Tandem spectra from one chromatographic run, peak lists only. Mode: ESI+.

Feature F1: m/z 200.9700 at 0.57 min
84.960; 162 / 90.977; 241 / 164.802; 91 / 183.066; 105
190.988; 1000 / 200.973; 208

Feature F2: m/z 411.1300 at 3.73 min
95.049; 343 / 109.065; 326 / 173.096; 321 / 185.096; 343
199.112; 337 / 201.091; 335 / 211.112; 417 / 215.107; 475
227.107; 361 / 229.123; 338 / 231.102; 327 / 241.122; 374
243.102; 376 / 255.102; 388 / 257.118; 346 / 259.097; 336
273.112; 440 / 283.096; 523 / 283.133; 394 / 285.112; 387
301.107; 607 / 301.144; 323 / 311.127; 380 / 319.118; 356
329.103; 688 / 329.137; 703 / 333.097; 329 / 347.114; 1000
347.151; 484 / 357.136; 564 / 365.124; 573 / 375.104; 578
375.153; 565 / 393.121; 647 / 393.168; 753 / 411.129; 722

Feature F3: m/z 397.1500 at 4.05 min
109.065; 304 / 159.080; 373 / 171.117; 290 / 173.097; 375
175.076; 313 / 185.096; 312 / 199.112; 431 / 201.091; 366
203.106; 349 / 213.092; 322 / 215.107; 340 / 227.107; 380
229.122; 409 / 231.102; 331 / 241.123; 484 / 243.101; 322
243.138; 291 / 245.116; 346 / 255.102; 329 / 257.117; 291
259.096; 353 / 269.117; 493 / 271.133; 423 / 273.112; 456
287.128; 594 / 291.123; 310 / 297.111; 317 / 315.122; 835
319.119; 329 / 333.097; 320 / 333.134; 1000 / 343.118; 550
351.146; 410 / 361.129; 819 / 379.142; 971 / 397.146; 792

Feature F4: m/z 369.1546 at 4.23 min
85.029; 447 / 95.050; 318 / 135.081; 315 / 157.101; 412
161.096; 326 / 171.117; 322 / 173.096; 341 / 177.092; 317
185.027; 397 / 187.112; 346 / 189.091; 342 / 199.112; 320
201.091; 363 / 203.037; 407 / 203.107; 389 / 215.107; 402
217.087; 393 / 217.122; 547 / 231.101; 476 / 241.122; 537
245.117; 633 / 259.133; 609 / 269.118; 376 / 277.108; 337
287.091; 325 / 287.128; 862 / 305.102; 572 / 305.139; 820
315.123; 553 / 323.112; 367 / 323.144; 369 / 324.145; 681
333.135; 977 / 351.108; 409 / 351.147; 1000 / 369.160; 974

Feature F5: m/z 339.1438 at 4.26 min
133.101; 307 / 145.101; 370 / 157.101; 477 / 159.081; 332
159.117; 310 / 161.096; 306 / 171.118; 334 / 173.096; 497
177.091; 345 / 187.112; 606 / 189.090; 387 / 189.127; 309
191.106; 313 / 201.091; 428 / 203.106; 472 / 215.107; 571
219.101; 377 / 229.086; 301 / 229.123; 717 / 233.116; 354
243.102; 346 / 247.095; 424 / 247.133; 398 / 257.117; 664
261.114; 300 / 275.091; 384 / 275.128; 1000 / 279.124; 298
285.112; 374 / 293.101; 318 / 293.140; 461 / 303.123; 826
303.158; 310 / 321.097; 401 / 321.137; 970 / 339.147; 978

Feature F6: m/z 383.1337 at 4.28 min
157.102; 339 / 163.076; 323 / 171.116; 351 / 172.097; 372
173.096; 330 / 187.112; 343 / 189.091; 353 / 189.124; 454
199.112; 369 / 203.106; 328 / 215.107; 373 / 217.121; 325
227.107; 509 / 229.122; 346 / 231.102; 434 / 245.117; 472
255.102; 398 / 255.138; 325 / 259.095; 329 / 259.134; 348
273.113; 618 / 273.148; 335 / 277.108; 334 / 283.133; 347
291.123; 485 / 301.107; 793 / 301.143; 635 / 319.118; 1000
319.155; 613 / 329.102; 388 / 329.136; 377 / 337.129; 716
347.111; 601 / 347.149; 568 / 365.121; 972 / 365.169; 480

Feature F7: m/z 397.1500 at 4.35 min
109.065; 350 / 159.117; 385 / 161.096; 356 / 171.117; 422
173.097; 435 / 177.091; 354 / 185.096; 386 / 189.090; 422
199.112; 442 / 203.107; 406 / 215.107; 347 / 217.086; 356
217.123; 406 / 227.107; 539 / 229.122; 354 / 231.101; 449
241.122; 606 / 245.117; 347 / 255.102; 346 / 259.133; 379
269.117; 632 / 273.112; 568 / 287.128; 792 / 291.124; 389
297.112; 483 / 305.139; 451 / 315.123; 1000 / 315.159; 415
319.118; 369 / 333.134; 944 / 343.119; 518 / 351.146; 639
361.126; 883 / 361.169; 448 / 379.139; 811 / 397.146; 807

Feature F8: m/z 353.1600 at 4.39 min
119.086; 383 / 133.101; 302 / 135.080; 321 / 147.080; 397
157.101; 409 / 159.117; 346 / 161.096; 399 / 171.117; 440
173.096; 422 / 175.112; 330 / 189.091; 404 / 199.112; 376
201.091; 523 / 201.127; 396 / 203.106; 333 / 215.107; 628
217.123; 325 / 229.086; 354 / 229.123; 539 / 243.101; 568
243.138; 574 / 245.116; 389 / 247.132; 373 / 261.111; 619
261.146; 319 / 271.096; 513 / 271.131; 690 / 289.107; 717
289.143; 1000 / 299.127; 453 / 307.118; 515 / 307.154; 403
317.102; 347 / 317.138; 614 / 335.113; 635 / 335.150; 851

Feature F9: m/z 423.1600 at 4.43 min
95.049; 393 / 107.086; 289 / 109.065; 303 / 157.102; 341
159.080; 430 / 161.096; 395 / 185.096; 296 / 189.091; 326
199.111; 294 / 215.107; 309 / 225.128; 365 / 239.107; 376
241.122; 370 / 243.102; 342 / 253.122; 385 / 267.138; 381
269.117; 339 / 269.154; 296 / 271.134; 413 / 281.117; 402
295.133; 450 / 299.128; 395 / 313.107; 457 / 313.143; 630
327.123; 302 / 331.118; 427 / 341.104; 303 / 341.139; 796
359.117; 641 / 359.157; 765 / 373.139; 929 / 377.163; 356
387.147; 750 / 391.149; 814 / 405.117; 301 / 405.159; 1000

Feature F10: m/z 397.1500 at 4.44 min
159.080; 392 / 171.116; 322 / 173.097; 332 / 175.076; 357
187.112; 361 / 189.091; 396 / 201.092; 310 / 203.106; 373
213.091; 357 / 213.127; 320 / 215.107; 454 / 227.107; 478
229.122; 394 / 241.122; 451 / 243.138; 353 / 245.116; 398
255.101; 304 / 259.132; 368 / 269.117; 543 / 271.133; 332
273.112; 487 / 287.127; 519 / 297.112; 481 / 297.148; 373
301.107; 372 / 315.122; 925 / 315.159; 404 / 333.134; 1000
337.128; 305 / 343.121; 392 / 343.152; 351 / 351.145; 587
361.129; 776 / 361.166; 305 / 379.137; 917 / 397.144; 661

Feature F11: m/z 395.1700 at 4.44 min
109.065; 362 / 157.101; 478 / 171.117; 428 / 173.096; 474
187.112; 442 / 189.091; 361 / 197.096; 395 / 197.133; 365
199.112; 424 / 201.091; 467 / 211.112; 378 / 215.107; 484
241.123; 474 / 243.102; 464 / 253.123; 400 / 257.117; 550
267.137; 395 / 269.117; 373 / 271.099; 445 / 271.132; 538
285.112; 602 / 285.148; 686 / 287.128; 358 / 289.107; 361
303.124; 591 / 313.106; 618 / 313.143; 862 / 331.117; 1000
331.155; 962 / 341.139; 534 / 349.129; 650 / 359.111; 684
359.152; 708 / 377.124; 853 / 377.168; 952 / 395.175; 885

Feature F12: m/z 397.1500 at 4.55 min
157.102; 365 / 171.117; 367 / 173.096; 343 / 185.096; 363
189.091; 423 / 201.128; 372 / 203.106; 339 / 215.107; 381
225.129; 344 / 227.107; 438 / 229.122; 450 / 231.101; 370
241.122; 457 / 243.138; 339 / 245.117; 514 / 255.101; 401
259.133; 484 / 269.118; 397 / 271.134; 394 / 273.112; 480
287.127; 759 / 291.123; 367 / 297.112; 458 / 301.107; 338
305.137; 491 / 315.122; 890 / 315.158; 541 / 319.118; 366
333.134; 1000 / 333.170; 332 / 343.118; 440 / 351.147; 465
361.129; 971 / 361.169; 424 / 379.139; 999 / 379.182; 340

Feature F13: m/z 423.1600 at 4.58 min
135.081; 356 / 157.101; 306 / 159.080; 320 / 161.096; 294
189.091; 284 / 197.096; 303 / 201.091; 299 / 215.107; 356
225.128; 369 / 227.108; 287 / 253.123; 508 / 255.138; 299
267.138; 378 / 271.132; 399 / 281.117; 296 / 285.112; 397
285.147; 340 / 295.132; 330 / 297.147; 309 / 299.128; 398
313.106; 305 / 313.143; 554 / 323.127; 318 / 327.123; 365
331.118; 283 / 341.138; 887 / 341.177; 285 / 345.135; 357
359.113; 330 / 359.149; 874 / 363.146; 325 / 369.133; 375
377.161; 370 / 387.144; 800 / 405.116; 363 / 405.158; 1000

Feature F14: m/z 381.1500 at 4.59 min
109.065; 290 / 157.101; 398 / 171.117; 321 / 173.096; 332
183.117; 312 / 185.132; 331 / 187.112; 349 / 199.112; 296
201.091; 326 / 203.107; 342 / 211.113; 309 / 215.108; 410
217.087; 286 / 225.127; 339 / 229.123; 590 / 243.100; 369
243.138; 365 / 245.117; 289 / 253.123; 399 / 257.117; 596
261.113; 284 / 271.133; 575 / 275.128; 402 / 281.117; 294
285.112; 298 / 289.108; 286 / 289.144; 372 / 299.128; 775
303.124; 381 / 317.139; 1000 / 327.123; 354 / 335.151; 357
345.134; 855 / 345.172; 297 / 363.144; 969 / 381.152; 955

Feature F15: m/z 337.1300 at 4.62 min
105.070; 271 / 119.086; 298 / 143.086; 311 / 145.101; 312
147.080; 245 / 151.061; 361 / 157.101; 347 / 159.117; 310
161.096; 246 / 171.117; 361 / 175.112; 286 / 185.096; 288
187.112; 322 / 189.091; 291 / 199.111; 313 / 203.107; 329
217.122; 259 / 227.107; 327 / 227.142; 268 / 229.122; 246
231.102; 352 / 231.137; 296 / 245.116; 498 / 245.152; 307
255.138; 378 / 259.133; 257 / 273.114; 598 / 273.149; 583
277.144; 299 / 291.123; 564 / 291.159; 301 / 301.108; 346
301.143; 537 / 319.119; 639 / 319.156; 792 / 337.129; 1000

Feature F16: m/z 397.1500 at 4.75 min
109.065; 308 / 159.081; 324 / 171.117; 330 / 173.096; 387
177.091; 301 / 187.112; 351 / 189.090; 339 / 199.112; 297
203.106; 349 / 213.092; 344 / 213.128; 301 / 227.107; 473
229.122; 371 / 231.102; 322 / 241.123; 475 / 243.137; 345
245.117; 496 / 255.102; 373 / 259.132; 399 / 269.117; 432
271.133; 321 / 273.112; 445 / 287.128; 701 / 291.122; 384
297.111; 323 / 297.148; 314 / 305.138; 371 / 315.122; 771
315.158; 665 / 319.118; 435 / 333.133; 1000 / 351.145; 589
361.128; 753 / 361.166; 321 / 365.132; 339 / 379.136; 923

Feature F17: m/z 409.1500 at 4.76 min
83.049; 228 / 93.070; 246 / 105.070; 235 / 123.081; 248
157.101; 261 / 159.081; 246 / 199.112; 244 / 201.091; 284
215.107; 256 / 227.109; 275 / 229.122; 246 / 237.128; 237
239.107; 291 / 241.122; 331 / 253.123; 273 / 255.139; 260
257.118; 265 / 271.133; 233 / 281.117; 241 / 283.133; 257
285.113; 248 / 299.128; 348 / 303.122; 251 / 313.107; 243
317.138; 321 / 327.129; 466 / 327.154; 479 / 345.134; 808
345.171; 304 / 355.118; 254 / 363.146; 471 / 373.124; 475
373.173; 274 / 391.134; 738 / 391.181; 309 / 409.144; 1000

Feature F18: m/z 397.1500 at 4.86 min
107.086; 316 / 109.065; 348 / 119.086; 331 / 159.081; 342
173.096; 326 / 185.096; 433 / 199.112; 377 / 213.126; 325
215.108; 357 / 217.123; 392 / 227.107; 418 / 229.123; 316
231.102; 502 / 241.122; 489 / 243.137; 350 / 245.117; 524
255.101; 318 / 255.138; 365 / 259.132; 411 / 269.117; 418
273.112; 403 / 287.127; 744 / 291.124; 383 / 297.148; 372
301.106; 391 / 305.137; 551 / 315.122; 914 / 315.159; 618
319.118; 362 / 333.133; 1000 / 343.117; 441 / 343.154; 379
351.146; 516 / 361.127; 694 / 361.161; 416 / 379.136; 901

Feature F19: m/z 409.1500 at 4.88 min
83.049; 370 / 109.065; 366 / 119.086; 356 / 125.060; 362
133.101; 414 / 159.081; 366 / 183.117; 386 / 185.097; 356
199.112; 369 / 201.092; 431 / 213.126; 442 / 215.107; 437
239.108; 505 / 241.122; 402 / 253.122; 384 / 255.138; 579
257.117; 481 / 271.133; 504 / 281.117; 381 / 285.112; 507
285.148; 387 / 299.128; 671 / 299.164; 447 / 301.144; 423
303.123; 416 / 317.139; 433 / 327.122; 764 / 327.159; 627
345.133; 1000 / 345.171; 497 / 355.154; 355 / 363.143; 578
373.124; 582 / 373.170; 650 / 391.133; 939 / 391.179; 597

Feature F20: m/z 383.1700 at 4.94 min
131.086; 384 / 135.080; 404 / 145.102; 385 / 171.117; 445
173.096; 525 / 177.091; 396 / 187.111; 537 / 189.091; 400
203.106; 456 / 213.127; 430 / 215.106; 427 / 217.123; 463
227.107; 492 / 229.122; 491 / 241.122; 411 / 245.116; 495
255.138; 523 / 259.094; 403 / 259.132; 573 / 273.114; 582
273.147; 540 / 283.132; 486 / 291.122; 487 / 301.107; 613
301.143; 1000 / 305.101; 385 / 305.138; 492 / 319.117; 710
319.155; 792 / 329.138; 521 / 337.127; 412 / 347.116; 563
347.150; 842 / 365.117; 648 / 365.164; 767 / 383.173; 602

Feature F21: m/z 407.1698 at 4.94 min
107.086; 191 / 109.065; 231 / 157.101; 165 / 173.096; 182
183.117; 178 / 199.111; 196 / 225.128; 163 / 227.107; 188
237.127; 167 / 241.123; 206 / 255.103; 175 / 255.138; 198
269.119; 205 / 269.153; 277 / 279.138; 184 / 281.154; 163
283.133; 238 / 297.114; 254 / 297.148; 250 / 301.143; 173
315.123; 199 / 315.158; 161 / 325.144; 322 / 329.142; 202
343.116; 360 / 343.158; 404 / 353.139; 178 / 357.144; 317
361.128; 196 / 361.167; 278 / 371.112; 172 / 371.150; 343
375.154; 411 / 389.123; 262 / 389.163; 532 / 407.174; 1000

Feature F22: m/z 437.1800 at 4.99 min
107.086; 560 / 109.065; 429 / 119.086; 475 / 161.096; 354
163.075; 387 / 173.096; 366 / 184.073; 382 / 189.091; 387
199.111; 425 / 211.112; 423 / 227.107; 371 / 229.122; 403
241.123; 376 / 253.121; 402 / 255.137; 356 / 267.138; 446
269.118; 364 / 285.112; 378 / 295.133; 460 / 299.128; 393
309.148; 625 / 313.142; 500 / 327.122; 500 / 327.159; 764
337.143; 417 / 341.139; 442 / 355.116; 403 / 355.155; 1000
359.152; 356 / 373.167; 728 / 383.148; 663 / 391.178; 468
401.121; 398 / 401.162; 890 / 419.132; 720 / 419.177; 819

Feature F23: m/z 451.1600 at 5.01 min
83.049; 524 / 93.070; 417 / 104.107; 671 / 109.065; 401
123.080; 439 / 135.081; 453 / 145.101; 427 / 147.080; 401
149.096; 421 / 159.081; 499 / 163.076; 413 / 171.117; 469
173.096; 475 / 184.073; 834 / 189.091; 447 / 239.107; 573
241.123; 411 / 253.123; 456 / 295.133; 516 / 323.128; 452
323.164; 410 / 327.161; 413 / 341.138; 615 / 341.176; 417
359.150; 430 / 369.131; 711 / 369.171; 610 / 387.139; 836
387.181; 582 / 397.166; 415 / 405.156; 511 / 415.138; 492
415.179; 503 / 433.141; 1000 / 433.194; 460 / 447.349; 430

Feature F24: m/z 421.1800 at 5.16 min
107.086; 466 / 109.065; 528 / 119.085; 512 / 123.080; 493
149.096; 462 / 161.096; 413 / 184.074; 761 / 185.096; 586
197.132; 439 / 199.112; 541 / 211.112; 584 / 215.107; 413
225.127; 405 / 227.107; 427 / 241.122; 396 / 251.142; 433
253.123; 429 / 255.139; 426 / 265.122; 447 / 269.117; 414
269.154; 489 / 279.137; 401 / 283.133; 444 / 285.148; 493
297.148; 556 / 311.127; 648 / 311.163; 510 / 329.139; 472
339.123; 535 / 339.159; 747 / 357.133; 642 / 357.171; 859
375.142; 707 / 385.166; 896 / 403.130; 1000 / 403.185; 760

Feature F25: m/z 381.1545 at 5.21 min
105.070; 338 / 119.085; 378 / 145.101; 293 / 157.101; 303
159.080; 305 / 159.117; 316 / 161.096; 290 / 171.117; 318
173.096; 322 / 185.132; 290 / 187.111; 321 / 201.091; 306
215.107; 316 / 229.123; 382 / 243.137; 370 / 253.122; 323
255.138; 320 / 257.117; 413 / 271.132; 665 / 273.149; 320
275.128; 336 / 285.111; 299 / 289.144; 427 / 299.128; 666
299.164; 395 / 303.123; 345 / 317.138; 933 / 317.174; 474
327.122; 297 / 327.159; 289 / 335.148; 705 / 345.133; 851
345.171; 477 / 363.145; 913 / 363.188; 430 / 381.150; 1000

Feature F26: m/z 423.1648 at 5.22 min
83.049; 212 / 95.049; 216 / 107.086; 239 / 109.065; 186
119.086; 178 / 123.080; 172 / 135.081; 191 / 157.101; 224
161.096; 190 / 173.096; 209 / 199.112; 209 / 211.112; 260
213.128; 171 / 225.127; 171 / 227.107; 197 / 253.122; 282
257.118; 172 / 271.132; 240 / 285.148; 241 / 295.133; 208
299.127; 318 / 313.143; 407 / 315.160; 184 / 317.138; 194
323.127; 178 / 331.155; 183 / 341.139; 443 / 341.176; 218
345.134; 264 / 359.150; 618 / 363.146; 186 / 377.161; 193
387.141; 354 / 405.150; 481 / 405.197; 200 / 423.160; 1000

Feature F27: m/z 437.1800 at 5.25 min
95.049; 332 / 107.086; 421 / 133.101; 376 / 135.080; 354
151.075; 420 / 159.080; 345 / 161.096; 351 / 163.075; 406
173.096; 416 / 177.091; 395 / 201.091; 430 / 211.112; 332
227.106; 374 / 231.102; 343 / 241.122; 348 / 253.122; 363
255.139; 341 / 267.138; 353 / 281.153; 333 / 285.148; 379
295.134; 341 / 299.127; 335 / 299.164; 381 / 301.144; 353
313.143; 586 / 327.159; 604 / 337.142; 383 / 341.140; 465
355.155; 550 / 359.149; 442 / 373.128; 398 / 373.167; 756
383.147; 588 / 391.178; 516 / 401.160; 814 / 419.173; 1000

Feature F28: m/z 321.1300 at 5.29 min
119.086; 157 / 133.101; 163 / 135.080; 160 / 143.085; 149
145.101; 236 / 157.101; 248 / 159.081; 161 / 159.117; 210
171.116; 233 / 173.096; 207 / 173.132; 182 / 183.116; 163
185.132; 245 / 187.112; 221 / 189.127; 162 / 197.132; 177
199.112; 162 / 201.091; 178 / 201.127; 189 / 211.113; 160
213.127; 168 / 215.107; 275 / 215.143; 175 / 229.122; 311
243.138; 161 / 257.118; 343 / 257.153; 316 / 259.132; 156
261.148; 238 / 275.128; 383 / 275.165; 199 / 285.112; 202
285.149; 294 / 303.123; 501 / 303.159; 501 / 321.133; 1000

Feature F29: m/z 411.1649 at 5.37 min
83.049; 303 / 95.049; 320 / 109.065; 325 / 119.086; 299
147.080; 345 / 149.060; 306 / 157.102; 384 / 163.076; 363
171.117; 345 / 173.096; 357 / 177.005; 540 / 187.112; 365
199.112; 309 / 201.091; 300 / 213.127; 422 / 217.123; 319
227.107; 366 / 241.123; 449 / 245.117; 310 / 255.138; 370
259.133; 327 / 273.113; 302 / 273.148; 357 / 283.132; 487
287.128; 466 / 301.143; 475 / 315.159; 318 / 329.139; 812
329.175; 456 / 333.134; 379 / 347.150; 1000 / 357.134; 395
365.161; 562 / 375.144; 815 / 375.184; 368 / 393.151; 813

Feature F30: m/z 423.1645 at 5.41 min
93.070; 219 / 107.086; 210 / 109.065; 211 / 119.086; 216
147.081; 234 / 161.097; 240 / 163.076; 220 / 183.117; 210
184.074; 302 / 185.096; 200 / 187.112; 200 / 211.112; 199
225.127; 215 / 229.123; 199 / 253.123; 227 / 255.139; 201
267.138; 215 / 271.134; 303 / 285.112; 201 / 285.148; 239
295.132; 289 / 295.168; 200 / 299.128; 283 / 313.143; 396
317.136; 240 / 323.127; 207 / 331.155; 241 / 341.139; 429
341.176; 255 / 359.150; 583 / 369.172; 220 / 377.161; 307
387.139; 466 / 387.189; 272 / 405.151; 562 / 423.164; 1000

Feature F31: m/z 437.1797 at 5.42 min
95.049; 393 / 107.086; 368 / 109.065; 430 / 119.086; 409
123.081; 477 / 133.101; 396 / 145.101; 385 / 147.081; 401
157.101; 447 / 161.096; 389 / 171.117; 367 / 173.097; 379
177.091; 563 / 187.112; 375 / 211.112; 417 / 215.107; 508
225.128; 498 / 253.123; 436 / 267.139; 435 / 271.133; 368
281.153; 384 / 299.128; 379 / 309.148; 537 / 313.143; 577
327.124; 375 / 327.159; 548 / 331.154; 474 / 337.144; 522
345.170; 545 / 355.154; 703 / 373.166; 913 / 377.162; 379
383.150; 484 / 391.177; 473 / 401.160; 906 / 419.175; 1000

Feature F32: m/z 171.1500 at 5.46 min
83.086; 119 / 89.071; 727 / 171.149; 1000

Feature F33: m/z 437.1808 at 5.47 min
83.049; 266 / 95.049; 258 / 107.086; 271 / 119.086; 327
123.081; 241 / 133.102; 237 / 143.086; 263 / 145.101; 335
157.101; 251 / 161.096; 331 / 173.096; 273 / 177.091; 258
183.117; 245 / 197.097; 232 / 215.107; 239 / 227.107; 290
239.107; 242 / 253.122; 261 / 255.138; 242 / 266.136; 410
267.138; 340 / 271.134; 280 / 299.128; 295 / 309.148; 278
313.143; 532 / 327.160; 395 / 341.139; 240 / 345.170; 267
355.155; 633 / 373.164; 506 / 377.161; 235 / 383.147; 260
391.177; 263 / 401.160; 526 / 419.171; 780 / 437.184; 1000

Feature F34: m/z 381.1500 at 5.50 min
109.065; 357 / 157.101; 327 / 159.117; 375 / 161.096; 389
171.117; 332 / 173.096; 458 / 175.112; 322 / 187.112; 413
199.112; 357 / 201.091; 290 / 203.107; 344 / 211.113; 330
215.108; 415 / 227.143; 332 / 229.123; 414 / 231.103; 296
243.101; 292 / 243.138; 425 / 253.124; 298 / 257.117; 494
271.133; 646 / 275.128; 418 / 289.143; 465 / 299.128; 604
299.164; 571 / 303.123; 458 / 317.138; 855 / 317.174; 449
327.122; 293 / 327.159; 424 / 335.149; 602 / 345.134; 774
345.170; 491 / 363.144; 954 / 363.185; 479 / 381.149; 1000

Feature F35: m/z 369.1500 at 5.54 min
95.049; 485 / 107.086; 354 / 109.065; 386 / 147.081; 372
155.070; 397 / 157.102; 363 / 159.117; 395 / 161.096; 397
171.117; 326 / 173.096; 466 / 173.133; 346 / 175.112; 429
189.091; 414 / 199.112; 391 / 203.107; 561 / 213.127; 391
215.107; 334 / 217.123; 548 / 219.102; 337 / 227.108; 337
231.138; 490 / 241.123; 386 / 245.118; 482 / 259.133; 668
273.112; 501 / 277.144; 427 / 287.128; 708 / 287.163; 377
291.123; 400 / 305.139; 923 / 315.122; 352 / 323.147; 446
333.133; 1000 / 333.170; 495 / 351.145; 987 / 351.183; 331

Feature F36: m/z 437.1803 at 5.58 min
93.070; 148 / 95.086; 161 / 107.086; 203 / 109.065; 179
123.080; 161 / 145.101; 164 / 147.080; 155 / 161.096; 171
163.075; 166 / 173.097; 183 / 175.112; 146 / 211.112; 194
215.107; 169 / 227.107; 172 / 239.107; 149 / 243.139; 149
253.122; 167 / 255.139; 157 / 281.154; 221 / 285.149; 155
295.133; 180 / 299.163; 206 / 309.148; 178 / 313.143; 222
327.160; 253 / 331.154; 149 / 337.142; 163 / 341.140; 181
355.154; 342 / 355.193; 176 / 373.164; 463 / 383.188; 150
391.180; 192 / 401.157; 392 / 419.169; 459 / 437.184; 1000

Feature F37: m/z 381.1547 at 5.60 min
119.086; 281 / 123.081; 285 / 145.102; 289 / 157.101; 318
171.117; 294 / 173.096; 349 / 185.097; 301 / 187.111; 365
189.091; 303 / 201.092; 304 / 211.113; 325 / 213.127; 304
215.107; 357 / 217.123; 295 / 229.122; 440 / 243.102; 271
243.138; 446 / 257.118; 351 / 257.154; 303 / 271.133; 595
273.148; 273 / 275.128; 293 / 285.112; 309 / 289.144; 544
299.128; 677 / 299.164; 444 / 303.123; 352 / 303.160; 332
317.139; 789 / 317.175; 469 / 335.149; 587 / 345.133; 552
345.171; 594 / 363.141; 733 / 363.184; 511 / 381.149; 1000

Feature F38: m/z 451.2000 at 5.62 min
95.049; 509 / 99.044; 462 / 105.070; 463 / 111.081; 473
119.086; 439 / 121.065; 443 / 123.081; 531 / 133.102; 416
135.081; 684 / 145.101; 424 / 157.102; 500 / 159.117; 444
161.097; 521 / 163.076; 601 / 173.097; 428 / 185.097; 421
191.107; 429 / 211.112; 472 / 215.107; 478 / 225.127; 483
237.128; 474 / 241.122; 429 / 267.138; 451 / 271.133; 437
281.154; 667 / 313.143; 515 / 327.159; 449 / 341.176; 438
351.161; 532 / 369.131; 446 / 369.171; 723 / 387.143; 540
387.185; 1000 / 415.178; 802 / 433.146; 454 / 433.194; 835

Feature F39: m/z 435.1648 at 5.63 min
105.070; 130 / 107.086; 123 / 109.065; 110 / 119.086; 156
121.101; 115 / 133.101; 120 / 135.081; 133 / 143.086; 110
145.102; 120 / 157.102; 119 / 159.117; 120 / 161.096; 142
173.096; 156 / 175.111; 111 / 185.096; 116 / 187.112; 109
213.091; 110 / 225.128; 132 / 253.122; 122 / 265.121; 119
267.138; 111 / 281.152; 130 / 283.133; 151 / 297.148; 158
311.164; 130 / 325.144; 127 / 329.138; 150 / 353.138; 119
353.176; 196 / 371.148; 174 / 371.188; 193 / 389.160; 132
399.186; 215 / 417.154; 231 / 417.203; 221 / 435.161; 1000

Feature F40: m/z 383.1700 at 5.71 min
83.049; 309 / 105.070; 332 / 107.086; 317 / 109.065; 363
119.086; 311 / 133.101; 336 / 147.081; 316 / 159.117; 348
161.097; 357 / 171.117; 288 / 173.096; 396 / 187.112; 305
189.091; 368 / 191.108; 405 / 199.112; 294 / 201.127; 315
203.107; 371 / 213.128; 310 / 217.122; 450 / 219.102; 337
227.143; 295 / 231.138; 458 / 245.153; 302 / 255.139; 432
259.133; 496 / 273.149; 688 / 283.132; 304 / 287.128; 448
301.143; 1000 / 305.138; 417 / 319.155; 867 / 329.138; 444
337.164; 535 / 347.149; 968 / 365.161; 981 / 383.165; 645

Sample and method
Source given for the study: environmental samples
Acquired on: Q Exactive
Sample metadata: method: C18 reverse phase, positive ESI, Q Exactive; extract: PPL solid-phase extraction, methanol elution; latitude and longitude as deposited: 34.85 N, 121.58 W; material: seawater dissolved organic matter
Study: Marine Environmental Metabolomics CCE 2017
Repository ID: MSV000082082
